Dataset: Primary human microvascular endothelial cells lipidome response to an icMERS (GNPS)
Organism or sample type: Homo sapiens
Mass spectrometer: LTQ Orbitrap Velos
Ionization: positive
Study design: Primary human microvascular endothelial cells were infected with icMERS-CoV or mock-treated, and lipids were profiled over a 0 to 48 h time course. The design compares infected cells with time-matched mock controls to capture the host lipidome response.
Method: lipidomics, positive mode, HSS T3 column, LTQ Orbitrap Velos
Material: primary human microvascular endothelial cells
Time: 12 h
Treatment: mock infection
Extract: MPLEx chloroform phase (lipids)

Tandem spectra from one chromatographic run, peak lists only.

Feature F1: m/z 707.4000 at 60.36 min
|mz|rel_int|
|:-:|:-:|
|690.2841|999|
|689.0969|110|
|688.1026|26|
|651.4542|43|
|351.2988|850|
|333.3080|243|
|322.6678|24|
|321.9959|940|
|185.0565|20|
|184.0380|219|

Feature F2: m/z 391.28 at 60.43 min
|mz|rel_int|
|:-:|:-:|
|373.3691|101|
|317.3150|56|
|299.3373|77|
|294.3317|38|
|293.2783|99|
|292.2882|105|
|279.1345|906|
|261.0468|177|
|191.2128|23|
|173.1327|27|
|167.1044|190|
|149.0048|999|
|145.1523|27|
|133.1503|23|
|121.0934|28|
|119.0798|22|
|113.0990|324|
|109.0946|36|

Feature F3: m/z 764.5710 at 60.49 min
|mz|rel_int|
|:-:|:-:|
|295.3176|27|
|294.3150|36|
|292.2993|28|
|186.0770|47|
|185.0763|124|
|184.0729|583|
|102.1273|999|

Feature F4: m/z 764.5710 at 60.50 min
|mz|rel_int|
|:-:|:-:|
|747.7231|62|
|746.6235|174|
|721.6977|141|
|706.7781|34|
|663.4568|49|
|639.6539|33|
|623.7726|60|
|584.6952|44|
|579.6028|999|
|578.8721|57|
|577.6310|39|
|508.5840|48|
|378.2949|34|
|293.3351|43|
|292.3323|46|
|186.1019|33|
|185.0616|180|
|184.0436|619|

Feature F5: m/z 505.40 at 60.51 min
|mz|rel_int|
|:-:|:-:|
|488.5227|150|
|487.5221|999|
|486.5338|102|
|469.6715|68|
|449.5278|76|
|447.5431|67|
|407.4027|56|
|393.4808|67|
|379.4252|68|
|365.3642|59|
|351.3713|50|
|337.3773|54|
|309.3226|61|
|295.3396|51|
|281.2783|51|
|151.1589|101|
|137.1180|63|
|123.1040|63|

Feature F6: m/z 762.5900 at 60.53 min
|mz|rel_int|
|:-:|:-:|
|744.7311|26|
|638.5864|28|
|621.6044|227|
|620.6662|36|
|577.5385|225|
|294.2821|83|
|292.2599|43|
|185.0076|51|
|184.0805|999|

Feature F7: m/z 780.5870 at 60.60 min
|mz|rel_int|
|:-:|:-:|
|762.5950|210|
|639.5761|117|
|417.3005|24|
|392.3071|999|
|390.3337|389|
|389.3734|435|
|364.2934|44|
|294.3474|27|

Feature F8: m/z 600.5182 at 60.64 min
|mz|rel_int|
|:-:|:-:|
|583.5832|27|
|582.6447|39|
|439.4222|805|
|411.3759|134|
|383.3580|999|
|355.3472|25|

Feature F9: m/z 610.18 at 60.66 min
|mz|rel_int|
|:-:|:-:|
|591.6254|43|
|554.3366|67|
|553.3339|499|
|552.3306|107|
|497.2708|47|
|489.0534|41|
|415.0359|104|
|400.9837|81|
|355.0693|999|
|299.0612|88|
|285.0089|74|
|282.2504|49|
|281.2463|47|
|281.0507|136|
|266.9984|52|
|239.0945|63|
|221.0840|212|
|149.0445|67|

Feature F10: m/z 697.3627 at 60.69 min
|mz|rel_int|
|:-:|:-:|
|680.2850|946|
|678.7496|57|
|340.0536|250|
|323.3646|999|
|305.3383|191|

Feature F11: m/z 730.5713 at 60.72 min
|mz|rel_int|
|:-:|:-:|
|712.6520|228|
|589.7332|21|
|418.3130|195|
|392.3016|239|
|367.3254|326|
|364.9846|27|
|364.2838|999|
|339.3366|52|
|313.3322|29|
|266.3050|26|

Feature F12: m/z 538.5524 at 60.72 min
|mz|rel_int|
|:-:|:-:|
|538.5504|97|
|520.5429|100|
|323.3299|67|
|300.3255|41|
|284.2943|37|
|272.2943|30|
|267.2676|903|
|239.2365|999|
|211.2053|30|
|183.1741|91|
|123.1166|35|
|109.1009|57|
|97.1007|27|
|95.0850|69|

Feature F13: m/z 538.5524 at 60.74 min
|mz|rel_int|
|:-:|:-:|
|521.4671|61|
|520.5778|315|
|323.3376|98|
|312.3638|31|
|300.3258|180|
|295.2897|25|
|284.3168|41|
|282.3058|52|
|272.3016|119|
|267.2649|999|
|239.2336|962|
|211.1993|20|
|183.1810|41|

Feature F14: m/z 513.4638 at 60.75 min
|mz|rel_int|
|:-:|:-:|
|496.4796|106|
|495.5032|108|
|494.5128|21|
|470.3833|25|
|457.4839|20|
|243.1407|109|
|219.1116|73|
|217.1771|30|
|203.0989|33|
|202.2314|75|
|201.1228|999|
|187.1418|37|
|173.0655|290|
|159.1625|22|
|145.1233|46|

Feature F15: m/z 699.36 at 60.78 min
|mz|rel_int|
|:-:|:-:|
|682.2270|999|
|681.1271|223|
|663.9853|33|
|568.6992|55|
|552.5722|77|
|524.5297|52|
|523.5009|34|
|475.4297|78|
|454.5074|57|
|426.4033|51|
|425.5002|35|
|342.0490|173|
|339.9432|175|
|325.3661|321|
|324.3026|161|
|323.3856|581|
|307.3812|98|
|305.3409|101|

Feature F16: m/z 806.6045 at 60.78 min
|mz|rel_int|
|:-:|:-:|
|418.3069|208|
|417.3352|480|
|391.3197|73|
|390.2759|101|
|389.3043|999|
|320.3303|102|
|292.2993|47|
|184.0730|164|
|135.1166|59|
|133.1009|40|
|121.1008|78|
|119.0852|49|
|109.1008|47|
|107.0851|51|
|105.0694|49|
|95.0850|89|
|93.0694|69|
|91.0537|41|

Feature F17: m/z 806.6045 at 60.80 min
|mz|rel_int|
|:-:|:-:|
|788.6395|230|
|762.6082|31|
|665.5948|164|
|468.2875|21|
|444.3002|37|
|443.3272|21|
|422.3583|22|
|421.3432|35|
|420.3165|30|
|419.0458|37|
|418.2950|999|
|417.3552|186|
|416.3072|78|
|391.2972|27|
|390.2686|443|
|389.3238|316|
|364.2696|29|

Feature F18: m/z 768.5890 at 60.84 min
|mz|rel_int|
|:-:|:-:|
|751.5870|43|
|750.6863|373|
|725.5844|73|
|709.5525|140|
|627.6017|750|
|406.3206|99|
|405.3765|276|
|404.3715|64|
|392.3038|71|
|391.3401|402|
|390.3019|310|
|379.3069|83|
|378.2913|999|
|377.3880|34|
|364.2869|693|
|280.3448|29|
|266.2890|29|
|184.0324|87|

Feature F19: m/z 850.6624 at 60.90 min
|mz|rel_int|
|:-:|:-:|
|833.8038|26|
|832.7741|37|
|791.6221|257|
|709.7420|144|
|667.6578|41|
|665.8031|21|
|255.2106|30|
|185.0559|35|
|184.0294|999|

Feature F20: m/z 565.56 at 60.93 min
|mz|rel_int|
|:-:|:-:|
|548.5884|84|
|547.5923|234|
|546.6017|33|
|509.2528|48|
|327.3635|323|
|310.3140|183|
|309.3605|999|
|299.3281|286|
|282.2878|183|
|281.3224|918|
|267.2847|38|

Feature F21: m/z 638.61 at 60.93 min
|mz|rel_int|
|:-:|:-:|
|311.2934|999|
|283.2625|984|

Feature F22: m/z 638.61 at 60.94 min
|mz|rel_int|
|:-:|:-:|
|621.6329|49|
|620.6606|154|
|603.6748|35|
|356.3909|43|
|328.3902|27|
|311.3075|999|
|283.2904|885|

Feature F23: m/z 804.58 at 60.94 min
|mz|rel_int|
|:-:|:-:|
|761.5366|181|
|760.5300|90|
|663.5607|49|
|662.5529|30|
|641.5822|35|
|492.2543|22|
|420.3208|44|
|385.2726|204|
|186.0771|75|
|185.0764|189|
|184.0728|999|
|164.0078|111|
|120.9657|44|

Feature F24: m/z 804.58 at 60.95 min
|mz|rel_int|
|:-:|:-:|
|786.6817|160|
|761.5853|165|
|760.5875|225|
|680.5794|31|
|663.6302|52|
|662.6292|26|
|619.6008|80|
|420.9200|25|
|420.2974|999|
|418.3364|23|
|385.2469|293|
|322.3547|26|
|185.0557|27|
|184.0570|139|

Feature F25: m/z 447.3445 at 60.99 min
|mz|rel_int|
|:-:|:-:|
|307.1897|313|
|289.1435|999|
|288.0027|40|
|149.0123|46|
|141.1451|818|
|99.1329|187|
|85.1115|214|

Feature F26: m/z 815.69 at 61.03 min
|mz|rel_int|
|:-:|:-:|
|797.7234|294|
|630.6716|39|
|186.0436|92|
|185.0482|276|
|184.0628|999|

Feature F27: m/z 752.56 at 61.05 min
|mz|rel_int|
|:-:|:-:|
|734.5316|135|
|709.5012|999|
|696.6008|29|
|665.4226|27|
|629.6501|45|
|611.5199|82|
|589.6157|38|
|414.3232|41|
|392.2900|562|
|390.3149|35|
|389.2632|70|
|386.2530|41|
|364.2388|133|
|361.2578|152|
|186.0984|31|
|185.0348|52|
|184.0524|125|
|164.0264|21|

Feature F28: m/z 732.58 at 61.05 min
|mz|rel_int|
|:-:|:-:|
|591.5714|35|
|393.2948|39|
|369.3260|238|
|368.3232|340|
|367.3199|177|
|366.2658|27|
|365.2637|50|
|364.2604|33|
|341.2948|166|
|340.2917|265|
|339.2884|157|
|314.2766|42|
|313.2733|33|
|311.2935|35|
|255.2314|41|
|184.0729|999|
|97.1007|29|
|95.0850|30|

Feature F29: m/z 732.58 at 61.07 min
|mz|rel_int|
|:-:|:-:|
|714.6222|526|
|591.5684|999|
|420.2661|99|
|419.3259|125|
|418.3320|62|
|394.2790|374|
|393.2968|656|
|392.3206|422|
|369.3291|166|
|368.3133|249|
|367.3154|127|
|366.2628|440|
|365.2791|755|
|364.2540|518|
|341.3050|100|
|340.2983|153|
|339.3007|108|
|184.0339|262|

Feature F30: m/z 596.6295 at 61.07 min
|mz|rel_int|
|:-:|:-:|
|596.6321|999|
|578.6220|139|
|577.6092|11|
|560.6112|18|
|368.3880|37|
|343.3385|6|
|342.3351|6|
|340.3567|65|
|328.3569|5|
|326.3413|6|
|324.3619|34|
|312.3253|30|
|300.3256|10|
|297.3341|6|
|296.3305|70|
|268.2994|39|
